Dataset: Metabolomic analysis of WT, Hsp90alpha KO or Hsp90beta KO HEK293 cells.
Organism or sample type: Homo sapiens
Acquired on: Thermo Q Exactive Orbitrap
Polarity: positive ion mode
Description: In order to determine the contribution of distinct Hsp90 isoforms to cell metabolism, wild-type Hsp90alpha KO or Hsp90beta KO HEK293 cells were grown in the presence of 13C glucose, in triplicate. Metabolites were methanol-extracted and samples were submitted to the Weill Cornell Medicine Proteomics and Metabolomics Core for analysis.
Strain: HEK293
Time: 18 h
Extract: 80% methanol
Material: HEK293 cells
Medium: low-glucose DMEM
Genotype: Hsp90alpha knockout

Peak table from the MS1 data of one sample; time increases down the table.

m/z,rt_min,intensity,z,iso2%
488.164,14.01,6.5e4,-,-
612.181,14.01,6.0e4,-,-
812.093,14.01,5.9e4,-,-
452.151,14.01,5.4e4,-,-
322.124,14.01,5.3e4,-,-
442.147,14.01,4.8e4,-,-
269.077,14.01,3.2e4,-,-
538.166,14.01,2.9e4,-,-
601.126,14.01,2.9e4,-,-
609.188,14.03,1.5e5,1,-
408.161,14.03,8.9e4,-,-
349.061,14.03,7.2e4,-,-
158.045,14.03,5.5e4,-,-
350.156,14.03,4.9e4,-,-
189.135,14.03,4.8e4,-,-
320.109,14.03,3.2e4,-,-
653.152,14.06,4.6e4,-,-
364.050,14.08,1.4e5,-,-
437.187,14.08,1.2e5,1,-
567.178,14.12,2.6e5,1,12
330.073,14.12,1.4e5,-,-
358.030,14.12,4.7e4,-,-
234.077,14.12,4.1e4,-,-
117.074,14.12,3.4e4,-,-
115.087,14.14,2.3e5,-,-
355.019,14.14,1.1e5,-,-
589.160,14.14,7.1e4,-,-
155.079,14.14,6.7e4,-,-
781.231,14.14,3.9e4,-,-
307.051,14.14,3.5e4,-,-
286.103,14.14,3.4e4,-,-
525.167,14.14,3.1e4,-,-
369.005,14.14,3.0e4,-,-
377.001,14.14,2.8e4,-,-
161.128,14.16,1.9e5,-,-
405.028,14.16,7.3e4,-,-
640.045,14.16,6.9e4,-,-
164.930,14.16,3.3e4,-,-
142.948,14.18,1.8e5,-,-
240.925,14.18,5.7e4,-,-
183.975,14.18,5.0e4,-,-
553.162,14.20,5.2e4,-,-
271.053,14.22,2.4e5,-,-
291.082,14.22,5.6e4,-,-
231.061,14.25,3.4e4,-,-
356.075,14.27,1.9e5,1,-
747.055,14.27,4.0e4,-,-
466.013,14.27,3.6e4,-,-
612.127,14.29,5.5e4,-,-
738.056,14.29,5.5e4,-,-
528.940,14.29,5.4e4,-,-
172.097,14.29,4.1e4,-,-
752.072,14.29,3.0e4,-,-
733.039,14.31,6.1e4,-,-
617.065,14.31,3.7e4,-,-
582.952,14.31,3.1e4,-,-
130.154,14.31,2.9e4,-,-
448.044,14.33,5.6e4,-,-
147.055,14.33,3.2e4,-,-
509.968,14.35,8.7e4,-,-
191.164,14.35,4.8e4,-,-
927.998,14.35,3.6e4,-,-
524.974,14.35,3.5e4,-,-
933.016,14.37,4.6e4,-,-
609.936,14.37,3.1e4,-,-
200.023,14.39,1.2e5,-,-
985.970,14.39,8.3e4,-,-
240.065,14.39,3.5e4,-,-
139.018,14.39,3.2e4,-,-
166.051,14.39,2.9e4,-,-
488.989,14.41,2.8e5,-,-
241.049,14.41,2.7e5,1,-
140.002,14.41,1.6e5,-,-
990.986,14.41,1.3e5,1,36
199.039,14.41,7.3e4,-,-
987.976,14.41,4.7e4,1,50
996.000,14.41,4.6e4,-,-
152.056,14.41,4.2e4,-,-
102.043,14.41,3.3e4,-,-
990.921,14.41,3.2e4,-,-
525.977,14.41,2.8e4,-,-
547.971,14.43,2.7e5,1,21
552.988,14.43,2.0e5,1,19
523.971,14.43,1.6e5,-,-
563.949,14.43,1.6e5,1,22
528.988,14.43,1.1e5,-,-
568.966,14.43,1.1e5,-,-
612.104,14.43,1.1e5,1,-
564.998,14.43,7.4e4,1,-
599.979,14.43,7.4e4,-,-
524.045,14.43,6.9e4,-,-
570.015,14.43,6.6e4,-,-
550.981,14.43,5.7e4,1,-
97.028,14.43,5.5e4,-,-
152.082,14.43,5.2e4,-,-
97.026,14.43,4.7e4,-,-
144.102,14.43,4.7e4,-,-
102.045,14.43,4.2e4,-,-
746.097,14.43,3.7e4,-,-
526.981,14.43,3.5e4,-,-
